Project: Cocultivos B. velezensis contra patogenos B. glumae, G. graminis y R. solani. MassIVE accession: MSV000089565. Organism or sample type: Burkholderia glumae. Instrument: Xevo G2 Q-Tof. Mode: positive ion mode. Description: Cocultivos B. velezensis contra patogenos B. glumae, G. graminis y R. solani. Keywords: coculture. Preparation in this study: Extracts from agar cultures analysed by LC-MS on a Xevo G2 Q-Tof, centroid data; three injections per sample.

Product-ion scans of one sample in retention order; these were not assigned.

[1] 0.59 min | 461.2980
m/z (Th),height
110.0752,100
178.1397,31
223.1624,21
93.0489,13
70.0708,8
251.1619,7
111.0776,7
86.9314,7
179.1403,5
95.0613,5

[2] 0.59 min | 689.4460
m/z (Th),height
229.1611,100
110.0751,32
223.1603,31
251.1557,22
178.1424,14
224.1662,12
230.1668,11
302.1290,11
211.1493,9
234.1336,7

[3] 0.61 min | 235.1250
m/z (Th),height
110.0753,100
93.0487,16
162.1069,10
111.0773,6
235.1258,5

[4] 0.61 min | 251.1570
m/z (Th),height
110.0750,100
93.0484,25
83.0631,19
178.1381,10
82.0561,9
95.0645,9
81.0483,8
167.1232,5
195.1194,5
98.0639,4

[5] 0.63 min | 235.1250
m/z (Th),height
110.0752,100
93.0483,17
162.1070,13
111.0776,7
235.1250,5

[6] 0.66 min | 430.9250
m/z (Th),height
90.9803,100
158.9685,27
126.0960,19
174.1005,5

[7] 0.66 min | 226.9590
m/z (Th),height
70.0698,100
183.0895,29
214.0597,29
122.0849,20
90.9793,19
82.0693,18
114.0998,18
105.0743,17
95.0670,15
128.0544,15

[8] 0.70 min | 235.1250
m/z (Th),height
110.0752,100
93.0481,16
162.1073,11
235.1234,6
111.0780,5
121.0435,4

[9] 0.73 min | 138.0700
m/z (Th),height
81.0483,100
95.0635,34
123.0968,23
109.0808,8
121.0815,6
96.0708,6
82.0535,5
124.0988,5
54.0357,4

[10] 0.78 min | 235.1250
m/z (Th),height
110.0747,100
93.0480,26
83.0638,21
82.0557,14
81.0482,12
70.0686,8
162.1077,6
111.0769,5

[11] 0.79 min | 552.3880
m/z (Th),height
229.1606,100
183.1545,62
70.0685,40
211.1493,40
86.0993,14
230.1646,10
98.0632,8
439.2082,6
184.1560,5
126.0584,4

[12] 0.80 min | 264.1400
m/z (Th),height
136.0648,100
107.0542,33
91.0585,22
209.2122,14
120.0850,12
77.0419,11
92.0620,11
119.0419,10
203.0798,10
113.0730,9

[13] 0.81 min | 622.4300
m/z (Th),height
156.1425,100
229.1597,54
281.1917,15
157.1462,10
253.1964,9
183.1533,6
230.1626,4

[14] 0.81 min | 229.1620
m/z (Th),height
85.0430,100
113.1117,73
141.1079,72
70.0666,70
96.0859,38
125.0740,37
120.0853,36
91.0590,34
84.0830,28
86.1004,27

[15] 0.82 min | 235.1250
m/z (Th),height
110.0748,100
93.0482,27
83.0639,20
82.0554,11
81.0483,9
70.0677,7
162.1069,6

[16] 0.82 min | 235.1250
m/z (Th),height
110.0750,100
93.0483,26
83.0637,23
82.0551,15
81.0479,11
70.0689,7
111.0770,6
162.1071,5
121.0430,4

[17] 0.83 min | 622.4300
m/z (Th),height
156.1423,100
229.1598,52
281.1917,13
253.1956,9
157.1455,8
183.1539,5
230.1635,5

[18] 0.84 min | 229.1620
m/z (Th),height
113.1122,100
85.0422,92
141.1070,66
86.0989,63
125.0762,61
70.0685,49
96.0840,42
84.0483,34
181.1004,23
129.0533,19

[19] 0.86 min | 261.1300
m/z (Th),height
107.0529,100
91.0577,34
136.0800,30
98.0635,14
70.0683,14
154.0781,13
119.0531,13
108.0562,7
113.0740,6
77.0424,6

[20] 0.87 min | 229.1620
m/z (Th),height
113.1115,100
85.0431,76
141.1049,48
70.0680,27
96.0853,24
84.0488,22
125.0747,21
86.0990,21
108.0476,14
103.0589,12

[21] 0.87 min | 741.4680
m/z (Th),height
473.2866,100
142.1265,78
217.1393,59
376.2312,45
245.1348,42
120.0847,33
279.1766,32
474.2912,26
360.2005,18
126.0588,10

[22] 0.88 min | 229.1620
m/z (Th),height
113.1128,100
85.0444,100
141.1075,66
125.0745,34
96.0823,33
86.1011,32
181.1047,25
84.0471,25
70.0693,24
112.0639,15

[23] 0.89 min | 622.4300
m/z (Th),height
156.1430,100
229.1610,44
98.0639,13
281.1945,11
157.1465,7
253.1972,7
126.0588,6
183.1541,5
70.0683,5
326.2169,4

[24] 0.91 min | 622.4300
m/z (Th),height
156.1427,100
229.1606,42
281.1921,10
98.0635,9
157.1463,8
253.1979,7
126.0590,6
230.1631,4
70.0685,4
183.1543,4

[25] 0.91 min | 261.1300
m/z (Th),height
107.0529,100
91.0577,36
136.0801,28
70.0684,16
154.0777,14
98.0633,12
119.0532,12
77.0422,9
113.0750,8
108.0557,7

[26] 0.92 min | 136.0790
m/z (Th),height
91.0585,100
107.0591,81
119.0399,69
108.0708,68
80.0519,37
92.0286,32
121.0794,28
77.0432,18
109.0762,16
95.0658,14

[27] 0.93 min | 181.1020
m/z (Th),height
125.0751,100
70.0684,80
181.1017,31
84.0475,18
98.0641,14
80.0535,10
97.0797,7
126.0778,6
153.1088,6
77.0436,6

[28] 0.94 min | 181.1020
m/z (Th),height
125.0751,100
70.0684,63
84.0477,13
98.0634,12
181.1015,12
153.1059,8
97.0754,6
80.0522,6
86.0991,5
126.0747,4

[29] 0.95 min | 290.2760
m/z (Th),height
88.0794,100
242.2540,98
118.0894,16
243.2598,13
89.0830,4

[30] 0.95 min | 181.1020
m/z (Th),height
125.0747,100
70.0687,75
181.1018,16
84.0481,11
98.0636,9
126.0784,6

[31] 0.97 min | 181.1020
m/z (Th),height
125.0745,100
70.0683,67
181.1032,23
84.0477,11
98.0638,10
97.0810,5
126.0786,5
135.0953,5

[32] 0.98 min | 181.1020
m/z (Th),height
125.0747,100
70.0686,60
181.1024,18
84.0483,11
153.1066,7
98.0644,7
126.0780,6
80.0536,5
97.0793,4

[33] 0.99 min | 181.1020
m/z (Th),height
125.0751,100
70.0684,63
181.1014,21
84.0480,16
98.0635,8
153.1072,7
121.0797,6
126.0768,5

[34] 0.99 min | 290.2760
m/z (Th),height
88.0791,100
242.2543,70
118.0900,15
243.2574,13

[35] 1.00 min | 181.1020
m/z (Th),height
125.0748,100
70.0683,64
181.1022,19
84.0480,11
153.1065,6
98.0626,5
80.0531,4

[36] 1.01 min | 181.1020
m/z (Th),height
125.0750,100
70.0683,56
181.1022,24
84.0480,12
98.0633,8
153.1050,6
126.0769,5
80.0522,4

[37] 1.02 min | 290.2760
m/z (Th),height
88.0792,100
242.2541,70
118.0902,14
243.2572,11

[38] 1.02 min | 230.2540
m/z (Th),height
125.0746,100
181.1029,43
70.0681,17
84.0472,14
153.1061,12
126.0771,10
182.1061,6

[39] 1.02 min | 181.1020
m/z (Th),height
125.0751,100
70.0685,63
181.1011,22
84.0481,13
98.0643,7
126.0790,6

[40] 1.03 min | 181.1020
m/z (Th),height
125.0749,100
70.0682,63
181.1028,26
84.0478,14
98.0635,10
126.0776,6
153.1068,6
97.0784,5

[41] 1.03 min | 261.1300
m/z (Th),height
107.0529,100
91.0578,28
136.0797,24
154.0783,15
70.0688,15
119.0531,12
77.0420,9
98.0632,8
113.0743,8
108.0561,6

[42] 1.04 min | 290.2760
m/z (Th),height
88.0791,100
242.2541,74
118.0902,15
243.2572,13

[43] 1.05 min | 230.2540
m/z (Th),height
125.0746,100
181.1025,42
70.0680,22
153.1063,10
84.0480,10
126.0765,9
91.0571,5
182.1064,4

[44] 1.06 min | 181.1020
m/z (Th),height
125.0748,100
70.0683,55
181.1017,22
84.0481,11
126.0785,8
98.0628,7
153.1068,6
135.0946,6

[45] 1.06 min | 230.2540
m/z (Th),height
125.0749,100
181.1026,40
70.0684,25
84.0481,10
153.1064,8
126.0795,7
182.1031,6
98.0652,5

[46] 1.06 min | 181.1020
m/z (Th),height
125.0750,100
70.0685,73
181.1023,26
84.0484,15
126.0771,8
98.0631,7
80.0516,4
122.0869,4
153.1078,4

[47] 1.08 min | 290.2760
m/z (Th),height
88.0792,100
242.2540,74
118.0896,14
243.2572,11

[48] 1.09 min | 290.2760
m/z (Th),height
88.0791,100
242.2538,75
118.0900,12
243.2579,8
74.0629,4

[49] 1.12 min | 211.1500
m/z (Th),height
70.0687,100
98.0636,49
138.1323,42
154.0791,35
86.0999,34
153.0710,16
114.0950,14
137.0761,7
125.0745,5
211.1493,4

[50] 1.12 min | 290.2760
m/z (Th),height
88.0792,100
242.2535,76
118.0882,13
243.2592,10
89.0824,8
290.2740,4
132.0851,4

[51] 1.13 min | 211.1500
m/z (Th),height
70.0685,100
98.0635,72
138.1322,43
154.0788,36
86.0994,28
153.0709,19
114.0947,13
72.0485,9
137.0743,4
84.0832,4

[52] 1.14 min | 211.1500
m/z (Th),height
70.0687,100
98.0633,56
138.1313,48
154.0774,44
86.0997,43
153.0698,19
72.0475,11
137.0773,11
114.0966,10
125.0734,8

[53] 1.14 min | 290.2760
m/z (Th),height
88.0790,100
242.2539,68
243.2588,15
118.0904,15
132.0856,14
105.0737,10
115.0506,8
146.0575,7
130.0698,7
89.0832,5

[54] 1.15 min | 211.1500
m/z (Th),height
70.0684,100
98.0633,64
154.0793,45
138.1327,44
86.1009,36
85.0435,21
125.0744,14
97.0685,14
109.0873,13
153.0696,13

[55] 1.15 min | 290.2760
m/z (Th),height
88.0788,100
242.2557,85
132.0841,18
130.0675,15
118.0888,13
178.0931,10
243.2589,9
128.0553,9
89.0805,8
74.0650,7

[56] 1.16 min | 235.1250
m/z (Th),height
110.0749,100
93.0483,28
83.0628,19
82.0563,15
81.0483,14
70.0684,9
111.0757,5
162.1076,5

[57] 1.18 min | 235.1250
m/z (Th),height
110.0748,100
162.1073,15
93.0477,10
154.0790,6
111.0785,5
121.0805,5
137.0741,4

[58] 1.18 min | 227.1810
m/z (Th),height
86.0997,100
125.0756,39
181.1017,26
98.0983,19
154.1624,17
72.0474,16
69.0723,14
114.0959,13
113.1095,11
70.0700,10

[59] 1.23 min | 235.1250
m/z (Th),height
110.0748,100
93.0480,26
83.0636,25
82.0563,14
81.0482,9
70.0678,7
111.0772,7
162.1093,6
84.0476,5

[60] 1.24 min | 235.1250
m/z (Th),height
110.0750,100
93.0479,23
83.0636,18
81.0472,15
82.0556,14
111.0742,7
70.0682,6
162.1080,5

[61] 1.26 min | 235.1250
m/z (Th),height
110.0749,100
93.0478,25
83.0637,16
82.0557,14
81.0486,9
111.0755,7
70.0693,6
98.0622,4

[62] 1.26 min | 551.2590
m/z (Th),height
438.1714,100
420.1604,38
323.1077,33
305.0957,30
341.1178,28
439.1754,22
551.2562,18
251.1391,16
533.2496,13
295.1127,12

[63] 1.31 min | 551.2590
m/z (Th),height
438.1731,100
420.1585,68
305.0963,43
323.1052,37
341.1183,36
439.1762,23
323.1238,21
551.2560,21
194.0509,17
439.9815,15

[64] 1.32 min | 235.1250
m/z (Th),height
110.0750,100
83.0642,23
93.0490,18
82.0548,13
81.0493,12
162.1060,8
111.0764,6
70.0685,6

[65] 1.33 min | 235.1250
m/z (Th),height
110.0752,100
83.0640,23
93.0477,22
82.0545,16
81.0480,11
162.1071,7
70.0672,7

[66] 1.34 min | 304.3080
m/z (Th),height
212.2421,100
146.0988,14
213.2433,12
304.3076,10
207.8843,5

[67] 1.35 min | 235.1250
m/z (Th),height
110.0751,100
93.0482,19
82.0569,15
83.0635,13
81.0485,10
70.0687,8
120.0842,6
111.0763,5
95.0620,5
162.1053,4

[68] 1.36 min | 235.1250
m/z (Th),height
110.0749,100
83.0632,25
93.0488,24
120.0851,15
81.0485,13
82.0568,12
111.0758,9
70.0682,7
121.0443,5
103.0579,5

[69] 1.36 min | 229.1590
m/z (Th),height
122.0871,100
121.0790,49
123.0988,20
107.0527,18
70.0689,15
117.0615,12
175.0679,8
181.1058,8
95.0623,7
182.0981,7

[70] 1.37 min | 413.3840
m/z (Th),height
140.1115,100
296.3001,60
326.3120,21
158.1219,17
141.1149,12
297.3032,11
157.1400,6
122.1006,5
156.1424,5

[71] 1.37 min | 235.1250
m/z (Th),height
110.0748,100
120.0834,67
93.0481,30
83.0638,24
82.0565,20
81.0491,16
103.0577,13
70.0690,9
121.0828,8
91.0584,5

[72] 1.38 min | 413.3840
m/z (Th),height
100.0795,100
140.1115,86
296.3013,37
88.0792,18
158.1220,15
97.0924,14
72.0844,13
82.0686,12
70.0683,12
297.3050,10

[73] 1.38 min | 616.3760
m/z (Th),height
503.2954,100
616.3809,48
360.2330,39
406.2393,38
504.2953,22
293.1543,17
361.2351,6
407.2405,6
502.3077,5

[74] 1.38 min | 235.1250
m/z (Th),height
110.0754,100
120.0839,76
103.0576,28
93.0478,25
83.0639,16
91.0572,11
82.0557,8
121.0868,8
81.0479,7
121.0408,4

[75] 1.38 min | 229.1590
m/z (Th),height
122.0877,100
107.0578,61
121.0803,50
181.1013,30
125.0730,22
186.0472,16
168.0787,16
142.1028,15
130.0676,14
84.0428,11

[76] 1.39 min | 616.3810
m/z (Th),height
503.2946,100
616.3813,51
360.2336,32
406.2401,29
504.2984,17
293.1530,16
361.2364,7
502.3057,4

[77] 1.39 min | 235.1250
m/z (Th),height
110.0753,100
120.0850,81
83.0639,25
93.0481,21
103.0585,18
82.0560,17
91.0581,13
81.0475,10
70.0714,8
162.1064,6

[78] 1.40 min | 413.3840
m/z (Th),height
100.0795,100
140.1098,96
296.3014,47
70.0673,35
88.0783,22
97.0904,20
72.0834,16
82.0698,12
326.3133,12
297.3040,12

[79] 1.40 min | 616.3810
m/z (Th),height
503.2951,100
616.3806,49
360.2324,38
406.2387,32
504.2987,22
293.1538,14
407.2432,5
502.3069,5

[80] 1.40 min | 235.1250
m/z (Th),height
110.0759,100
120.0851,42
93.0483,32
81.0480,21
103.0555,20
83.0635,17
91.0585,17
82.0566,12
121.0846,8
70.0674,7

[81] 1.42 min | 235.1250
m/z (Th),height
110.0748,100
120.0862,28
93.0479,28
91.0577,20
83.0627,19
81.0480,12
82.0560,12
103.0580,9
70.0678,7
121.0814,5

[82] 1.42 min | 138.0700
m/z (Th),height
80.9792,100
92.0547,15
98.9953,11
62.9666,6
91.0565,5
97.0802,4
107.0761,4
77.0435,4
94.0328,4
121.0825,4

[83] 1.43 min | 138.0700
m/z (Th),height
80.9783,100
107.0471,24
119.0590,23
94.0566,22
98.9873,16
91.0583,14
122.0691,14
115.0546,13
77.0401,12
118.0587,9

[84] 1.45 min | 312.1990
m/z (Th),height
138.0703,100
81.0479,42
156.0820,12
139.0733,5
95.0627,4

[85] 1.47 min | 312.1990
m/z (Th),height
138.0697,100
81.0483,50
156.0831,14
210.8812,11
95.0631,11
211.8806,8
139.0746,6
212.8822,5

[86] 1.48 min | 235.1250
m/z (Th),height
110.0748,100
93.0476,28
83.0634,25
82.0556,16
81.0492,15
135.0954,8
91.0614,8
111.0792,7
70.0676,7
121.0811,6

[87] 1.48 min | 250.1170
m/z (Th),height
134.0502,100
182.0542,43
165.0273,19
107.0397,15
150.0038,13
167.0296,6
135.0545,5
109.0547,5
183.0568,4
108.0459,4

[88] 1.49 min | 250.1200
m/z (Th),height
134.0502,100
182.0548,46
165.0276,21
107.0387,18
150.0051,10
167.0298,7
109.0555,6
132.9082,6
135.0517,5
149.9114,5

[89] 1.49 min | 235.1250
m/z (Th),height
110.0749,100
83.0648,30
93.0481,26
82.0551,17
81.0469,14
111.0795,7
135.0971,7
149.1123,5
132.9108,4

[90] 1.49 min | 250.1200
m/z (Th),height
134.0505,100
182.0557,41
107.0391,17
165.0285,13
149.9117,9
150.0034,7
135.0530,6
110.0735,5
132.9080,5
183.0559,5

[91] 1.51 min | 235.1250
m/z (Th),height
110.0745,100
93.0486,30
83.0633,17
81.0483,15
82.0555,12
111.0779,9
70.0680,9
84.0473,8
217.1048,5
121.0449,5

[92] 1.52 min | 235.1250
m/z (Th),height
110.0742,100
93.0489,28
83.0630,20
162.1038,11
82.0553,10
81.0487,8
149.0233,7
111.0788,6
149.1113,6
135.0943,6

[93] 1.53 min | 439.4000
m/z (Th),height
140.1110,100
322.3172,34
352.3241,28
267.1761,9
175.1519,7
141.1140,7
422.3677,7
323.3156,7
205.1329,6
407.2023,5

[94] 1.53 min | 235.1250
m/z (Th),height
110.0746,100
93.0470,47
83.0638,22
81.0470,12
70.0673,8
82.0585,8
107.0020,8
78.9703,8
84.0490,7
111.0738,7

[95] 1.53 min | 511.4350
m/z (Th),height
170.1585,100
198.1557,43
182.1592,24
210.1537,18
171.1636,13
209.1717,9
100.1168,7
314.2952,6
110.0651,5
88.1155,5

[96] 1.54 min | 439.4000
m/z (Th),height
100.0788,100
140.1103,91
322.3180,28
97.0944,22
158.1194,18
88.0789,15
70.0680,13
72.0847,8
96.0828,8
352.3298,7

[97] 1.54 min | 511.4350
m/z (Th),height
170.1582,100
198.1525,57
210.1548,31
209.1725,14
182.1584,14
273.1431,13
314.2890,11
110.0625,9
100.1165,9
297.2634,8

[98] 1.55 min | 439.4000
m/z (Th),height
140.1117,100
322.3142,36
141.1145,16
158.1211,12
352.3242,12
323.3194,9
353.3299,9

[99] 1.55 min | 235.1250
m/z (Th),height
110.0746,100
93.0483,20
82.0566,17
83.0634,15
81.0487,13
106.9976,13
162.1105,12
121.0424,9
149.0265,7
132.9069,5

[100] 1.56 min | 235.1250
m/z (Th),height
110.0752,100
93.0489,40
82.0559,24
83.0639,20
81.0473,14
162.1088,10
111.0797,10
132.9039,6
84.0458,6
70.0683,5
